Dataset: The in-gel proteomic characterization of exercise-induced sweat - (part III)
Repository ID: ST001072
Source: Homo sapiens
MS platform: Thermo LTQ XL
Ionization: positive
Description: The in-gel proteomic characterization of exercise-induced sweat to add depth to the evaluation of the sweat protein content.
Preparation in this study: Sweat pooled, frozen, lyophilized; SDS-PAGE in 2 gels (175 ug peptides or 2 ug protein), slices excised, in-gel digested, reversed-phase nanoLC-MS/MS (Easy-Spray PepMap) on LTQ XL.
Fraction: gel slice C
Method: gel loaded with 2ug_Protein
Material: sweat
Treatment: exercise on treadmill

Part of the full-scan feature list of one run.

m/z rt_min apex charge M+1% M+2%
455.876 10.28 2.0e3 - - -
571.889 10.41 2.8e3 - - -
361.889 10.41 2.3e3 - - -
720.831 10.41 2.1e3 - - -
353.378 10.41 1.2e3 - - -
618.908 10.41 1.0e3 - - -
695.866 10.54 2.6e3 - - -
428.995 10.54 2.3e3 - - -
484.858 10.54 1.8e3 - - -
678.839 10.54 1.7e3 - - -
559.893 10.54 1.4e3 - - -
498.954 10.54 1.4e3 - - -
802.976 10.54 7.9e2 - - -
861.805 10.67 1.7e3 - - -
836.846 10.67 1.3e3 - - -
530.836 10.67 1.3e3 - - -
569.872 10.81 2.8e3 - - -
502.869 10.81 2.4e3 - - -
484.964 10.81 2.2e3 - - -
438.965 10.81 2.1e3 - - -
751.850 10.81 1.2e3 - - -
479.900 10.94 7.7e3 - - -
360.902 10.94 5.3e3 - - -
472.901 10.94 5.0e3 - - -
426.922 10.94 4.1e3 - - -
541.885 10.94 2.6e3 - - -
609.912 10.94 2.1e3 - - -
407.932 10.94 2.0e3 - - -
543.942 10.94 1.8e3 - - -
562.974 10.94 1.4e3 - - -
753.825 10.94 1.3e3 - - -
501.991 10.94 1.3e3 - - -
485.837 10.94 9.5e2 - - -
406.936 11.07 1.9e4 - - -
568.884 11.07 1.9e4 - - -
573.840 11.07 1.2e4 - - -
590.866 11.07 1.0e4 - - -
682.878 11.07 8.6e3 1 18 35
448.876 11.07 8.3e3 - - -
434.905 11.07 7.4e3 - - -
615.874 11.07 4.8e3 - - -
550.880 11.07 3.3e3 - - -
465.903 11.07 2.4e3 - - -
384.905 11.07 1.7e3 - - -
359.905 11.07 1.7e3 - - -
593.909 11.07 1.7e3 - - -
471.987 11.07 1.6e3 - - -
728.887 11.07 1.6e3 - - -
388.925 11.07 1.6e3 - - -
467.949 11.07 1.5e3 - - -
460.948 11.07 1.4e3 - - -
384.961 11.07 1.2e3 - - -
630.856 11.07 9.4e2 - - -
444.933 11.20 6.6e3 - - -
558.925 11.20 6.2e3 - - -
443.949 11.20 6.1e3 - - -
496.929 11.20 5.7e3 - - -
429.951 11.20 5.3e3 - - -
804.902 11.20 4.3e3 - - -
673.883 11.20 4.1e3 - - -
563.902 11.20 3.7e3 - - -
580.959 11.20 3.2e3 - - -
367.081 11.20 2.1e3 - - -
603.923 11.20 1.8e3 - - -
668.845 11.20 1.8e3 - - -
437.871 11.20 1.8e3 - - -
481.917 11.20 1.7e3 - - -
653.924 11.33 6.0e4 1 11 -
557.942 11.33 1.6e4 - - -
699.905 11.33 1.1e4 1 22 -
828.881 11.33 9.5e3 - - -
544.886 11.33 8.4e3 - - -
553.853 11.33 8.2e3 - - -
383.918 11.33 7.8e3 - - -
504.899 11.33 6.8e3 - - -
827.895 11.33 6.7e3 - - -
457.871 11.33 4.6e3 - - -
952.837 11.33 3.6e3 - - -
370.953 11.33 2.3e3 - - -
532.868 11.33 2.0e3 - - -
539.931 11.46 6.6e4 - - -
784.943 11.46 6.1e4 1 13 -
556.958 11.46 2.7e4 - - -
540.915 11.46 1.9e4 - - -
810.869 11.46 9.3e3 - - -
585.911 11.46 8.3e3 - - -
687.833 11.46 6.6e3 - - -
591.851 11.46 5.1e3 - - -
830.923 11.46 5.1e3 - - -
957.788 11.46 4.1e3 - - -
491.924 11.46 3.7e3 - - -
694.951 11.46 3.4e3 - - -
567.905 11.46 3.4e3 - - -
501.885 11.46 3.0e3 - - -
839.822 11.46 2.9e3 - - -
856.855 11.46 1.9e3 - - -
562.897 11.58 4.6e4 - - -
658.880 11.58 3.9e4 1 11 -
692.933 11.58 2.1e4 - - -
920.918 11.58 1.8e4 - - -
928.833 11.58 1.8e4 1 18 -
445.945 11.58 1.8e4 - - -
801.970 11.58 1.6e4 - - -
923.878 11.58 1.4e4 - - -
709.815 11.58 1.4e4 - - -
478.866 11.58 1.2e4 - - -
809.881 11.58 8.6e3 - - -
543.908 11.58 8.1e3 - - -
352.943 11.58 7.5e3 - - -
561.913 11.58 6.8e3 - - -
350.947 11.58 6.1e3 - - -
721.886 11.58 5.9e3 - - -
522.911 11.58 5.5e3 - - -
835.879 11.58 5.3e3 - - -
466.915 11.58 3.7e3 - - -
906.850 11.58 3.7e3 - - -
726.840 11.58 3.4e3 - - -
732.899 11.58 2.6e3 - - -
368.908 11.58 1.8e3 - - -
811.881 11.71 3.3e4 1 11 -
806.925 11.71 3.0e4 - - -
657.901 11.71 2.9e4 - - -
925.874 11.71 2.5e4 - - -
579.923 11.71 1.9e4 - - -
794.854 11.71 1.8e4 - - -
521.926 11.71 1.7e4 - - -
440.911 11.71 1.7e4 - - -
693.917 11.71 1.6e4 - - -
462.971 11.71 1.6e4 - - -
559.937 11.71 1.5e4 - - -
617.908 11.71 1.2e4 - - -
732.847 11.71 1.0e4 - - -
458.922 11.71 9.8e3 - - -
661.878 11.71 9.7e3 - - -
652.945 11.71 9.6e3 - - -
697.887 11.71 8.7e3 - - -
538.953 11.71 8.5e3 - - -
367.945 11.71 8.1e3 - - -
614.882 11.71 7.9e3 - - -
366.911 11.71 7.1e3 - - -
746.887 11.71 7.0e3 - - -
1041.843 11.71 6.4e3 - - -
687.977 11.71 5.3e3 - - -
456.884 11.71 5.1e3 - - -
580.910 11.71 5.1e3 - - -
1099.842 11.71 4.7e3 - - -
915.965 11.71 4.5e3 - - -
927.840 11.71 4.5e3 - - -
715.873 11.71 4.4e3 - - -
450.900 11.71 4.3e3 - - -
1324.853 11.71 4.2e3 - - -
1056.895 11.71 4.0e3 - - -
682.817 11.71 3.6e3 - - -
756.873 11.71 3.5e3 - - -
864.852 11.71 3.4e3 - - -
738.854 11.71 3.3e3 - - -
533.853 11.71 3.1e3 - - -
755.862 11.71 2.8e3 - - -
462.893 11.83 6.2e4 - - -
816.836 11.83 4.4e4 1 15 -
526.881 11.83 3.4e4 - - -
662.856 11.83 3.4e4 - - -
789.899 11.83 3.0e4 - - -
614.840 11.83 2.0e4 - - -
676.891 11.83 1.6e4 - - -
480.903 11.83 1.5e4 - - -
446.928 11.83 1.4e4 - - -
576.964 11.83 1.3e4 - - -
362.940 11.83 1.3e4 - - -
698.872 11.83 1.1e4 - - -
714.835 11.83 1.1e4 - - -
829.891 11.83 1.1e4 - - -
968.825 11.83 9.2e3 - - -
422.907 11.83 8.8e3 - - -
845.789 11.83 8.5e3 - - -
842.867 11.83 8.4e3 - - -
722.886 11.83 6.1e3 - - -
852.854 11.83 5.6e3 - - -
1081.836 11.83 5.3e3 - - -
980.776 11.83 4.3e3 - - -
564.892 11.96 4.1e4 - - -
581.919 11.96 3.7e4 1 12 -
576.886 11.96 2.8e4 - - -
468.910 11.96 2.7e4 - - -
930.827 11.96 2.2e4 - - -
828.831 11.96 2.2e4 1 17 70
970.822 11.96 1.4e4 - - -
834.848 11.96 1.3e4 - - -
410.913 11.96 1.2e4 - - -
584.878 11.96 1.2e4 - - -
1054.898 11.96 1.0e4 - - -
850.809 11.96 9.3e3 - - -
1066.803 11.96 8.3e3 - - -
695.913 11.96 7.8e3 - - -
485.937 11.96 7.4e3 - - -
954.790 11.96 7.0e3 - - -
490.891 11.96 6.7e3 - - -
503.917 11.96 6.4e3 - - -
618.854 11.96 6.3e3 - - -
602.875 11.96 6.2e3 - - -
558.958 11.96 5.9e3 - - -
1058.890 11.96 5.8e3 - - -
1061.850 11.96 5.3e3 - - -
596.872 11.96 5.1e3 - - -
599.902 11.96 5.0e3 - - -
688.910 11.96 5.0e3 - - -
818.815 11.96 4.1e3 - - -
463.955 11.96 3.4e3 - - -
444.888 12.08 1.4e4 - - -
960.782 12.08 1.2e4 - - -
582.889 12.08 1.2e4 - - -
1082.772 12.08 1.2e4 - - -
841.833 12.08 1.1e4 - - -
718.814 12.08 9.8e3 - - -
720.850 12.08 9.2e3 - - -
405.952 12.08 9.2e3 - - -
866.846 12.08 7.2e3 - - -
964.805 12.08 6.8e3 - - -
843.881 12.08 6.7e3 - - -
842.816 12.08 6.4e3 - - -
682.846 12.08 6.2e3 - - -
1106.794 12.08 5.0e3 - - -
665.805 12.08 4.7e3 - - -
1059.853 12.08 4.4e3 - - -
716.932 12.08 4.4e3 - - -
624.858 12.08 4.2e3 - - -
463.927 12.08 3.6e3 - - -
734.843 12.21 5.8e4 1 15 -
796.849 12.21 4.7e4 1 13 -
586.874 12.21 4.0e4 - - -
946.796 12.21 2.5e4 1 25 -
716.836 12.21 2.3e4 - - -
692.855 12.21 2.3e4 - - -
580.863 12.21 2.2e4 - - -
684.838 12.21 2.2e4 - - -
638.860 12.21 2.0e4 - - -
678.822 12.21 1.7e4 - - -
558.875 12.21 1.6e4 - - -
674.849 12.21 1.6e4 - - -
568.870 12.21 1.5e4 - - -
932.826 12.21 1.5e4 - - -
710.820 12.21 1.3e4 - - -
563.914 12.21 1.1e4 - - -
1100.781 12.21 1.1e4 - - -
602.844 12.21 9.9e3 - - -
750.813 12.21 9.1e3 - - -
1236.755 12.21 8.6e3 - - -
1118.748 12.21 7.8e3 - - -
1088.787 12.21 7.2e3 - - -
666.834 12.21 7.2e3 - - -
1000.774 12.21 7.0e3 - - -
922.916 12.21 7.0e3 - - -
944.814 12.21 6.9e3 - - -
827.843 12.21 6.8e3 - - -
1064.810 12.21 6.3e3 - - -
975.745 12.21 5.8e3 - - -
851.843 12.21 5.5e3 - - -
934.803 12.21 5.4e3 - - -
937.818 12.21 5.3e3 - - -
1083.823 12.21 4.9e3 - - -
859.843 12.21 4.6e3 - - -
749.833 12.21 4.6e3 - - -
659.898 12.21 4.5e3 - - -
463.897 12.21 4.1e3 - - -
428.917 12.33 2.3e4 - - -
846.794 12.33 1.7e4 - - -
812.822 12.33 1.7e4 - - -
722.849 12.33 1.6e4 - - -
966.799 12.33 1.5e4 - - -
524.900 12.33 1.4e4 - - -
814.791 12.33 1.2e4 - - -
810.820 12.33 1.2e4 - - -
982.771 12.33 1.1e4 - - -
952.815 12.33 1.0e4 - - -
438.922 12.33 9.9e3 - - -
658.840 12.33 9.5e3 - - -
522.865 12.33 9.0e3 - - -
818.867 12.33 8.7e3 - - -
955.827 12.33 8.6e3 - - -
364.935 12.33 8.3e3 - - -
973.836 12.33 8.0e3 - - -
1063.845 12.33 7.9e3 - - -
972.819 12.33 7.8e3 - - -
862.764 12.33 7.3e3 - - -
833.884 12.33 6.8e3 - - -
1202.776 12.33 6.5e3 - - -
945.883 12.33 6.4e3 - - -
626.843 12.33 6.0e3 - - -
520.852 12.33 5.7e3 - - -
740.860 12.33 4.6e3 - - -
952.868 12.33 4.5e3 - - -
843.749 12.33 4.4e3 - - -
1116.759 12.33 4.1e3 - - -
870.816 12.46 2.4e4 - - -
676.846 12.46 2.1e4 - - -
464.888 12.46 2.1e4 - - -
927.870 12.46 1.4e4 - - -
432.894 12.46 1.3e4 - - -
599.840 12.46 1.1e4 - - -
590.851 12.46 1.1e4 - - -
720.810 12.46 1.0e4 1 55 46
756.825 12.46 9.6e3 - - -
555.836 12.46 8.4e3 - - -
552.936 12.46 8.4e3 - - -
942.778 12.46 7.3e3 - - -
950.847 12.46 7.2e3 - - -
664.855 12.46 7.2e3 - - -
365.105 12.46 6.7e3 - - -
668.829 12.46 6.4e3 - - -
848.837 12.46 6.0e3 - - -
714.796 12.46 6.0e3 - - -
507.890 12.46 5.7e3 - - -
1218.749 12.46 4.9e3 - - -
696.816 12.46 4.8e3 - - -
592.857 12.46 4.7e3 - - -
502.885 12.46 4.5e3 - - -
532.856 12.46 4.4e3 - - -
578.821 12.46 4.4e3 - - -
484.880 12.46 3.3e3 - - -
852.810 12.59 2.8e4 - - -
540.870 12.59 1.8e4 - - -
988.784 12.59 1.7e4 - - -
836.844 12.59 1.7e4 - - -
717.804 12.59 1.5e4 - - -
698.827 12.59 1.3e4 - - -
800.828 12.59 1.2e4 - - -
436.889 12.59 1.1e4 - - -
794.813 12.59 1.1e4 - - -
574.846 12.59 1.1e4 - - -
868.780 12.59 9.1e3 - - -
1232.735 12.59 8.7e3 - - -
694.848 12.59 8.4e3 - - -
1096.757 12.59 8.3e3 - - -
854.810 12.59 7.6e3 - - -
820.809 12.59 7.1e3 - - -
838.800 12.59 6.8e3 - - -
948.804 12.59 6.4e3 - - -
738.817 12.59 6.3e3 - - -
828.781 12.59 6.1e3 - - -
724.883 12.59 5.5e3 - - -
882.763 12.59 5.2e3 - - -
685.872 12.59 5.1e3 - - -
1076.750 12.59 4.3e3 - - -
555.915 12.71 4.5e4 - - -
454.900 12.71 3.3e4 - - -
442.906 12.71 2.7e4 - - -
1098.752 12.71 2.0e4 - - -
612.812 12.71 1.9e4 - - -
600.862 12.71 1.8e4 - - -
1068.800 12.71 1.4e4 - - -
460.917 12.71 1.2e4 - - -
1113.783 12.71 1.1e4 - - -
990.816 12.71 8.3e3 - - -
886.789 12.71 8.0e3 - - -
421.002 12.71 7.4e3 - - -
1124.758 12.71 7.4e3 - - -
977.807 12.71 6.8e3 - - -
795.873 12.71 6.7e3 - - -
562.852 12.71 6.5e3 - - -
616.835 12.71 6.2e3 - - -
745.787 12.71 6.1e3 - - -
584.835 12.71 6.0e3 - - -
486.876 12.71 6.0e3 - - -
585.853 12.71 5.1e3 - - -
494.869 12.71 4.7e3 - - -
452.900 12.71 4.6e3 - - -
832.820 12.84 7.2e4 - - -
713.872 12.84 2.1e4 - - -
1102.774 12.84 1.5e4 - - -
980.789 12.84 1.5e4 - - -
1234.726 12.84 1.4e4 - - -
1240.743 12.84 1.0e4 - - -
642.870 12.84 1.0e4 - - -
482.898 12.84 1.0e4 - - -
570.825 12.84 9.8e3 - - -
860.782 12.84 9.7e3 - - -
1092.735 12.84 9.5e3 - - -
428.889 12.84 9.2e3 - - -
970.879 12.84 9.1e3 - - -
730.896 12.84 7.0e3 - - -
448.911 12.84 6.6e3 - - -
844.892 12.84 6.3e3 - - -
1125.731 12.84 6.2e3 - - -
691.811 12.84 5.9e3 - - -
892.774 12.84 5.8e3 - - -
1248.707 12.84 5.2e3 - - -
976.837 12.84 3.9e3 - - -
572.864 12.96 5.1e4 - - -
968.795 12.96 4.3e4 1 15 -
544.893 12.96 2.7e4 - - -
482.854 12.96 2.6e4 - - -
838.838 12.96 2.0e4 - - -
842.776 12.96 1.9e4 - - -
1104.768 12.96 1.6e4 - - -
989.757 12.96 1.2e4 - - -
853.782 12.96 1.1e4 - - -
691.877 12.96 1.0e4 - - -
392.908 12.96 1.0e4 - - -
634.802 12.96 9.6e3 - - -
714.856 12.96 9.0e3 - - -
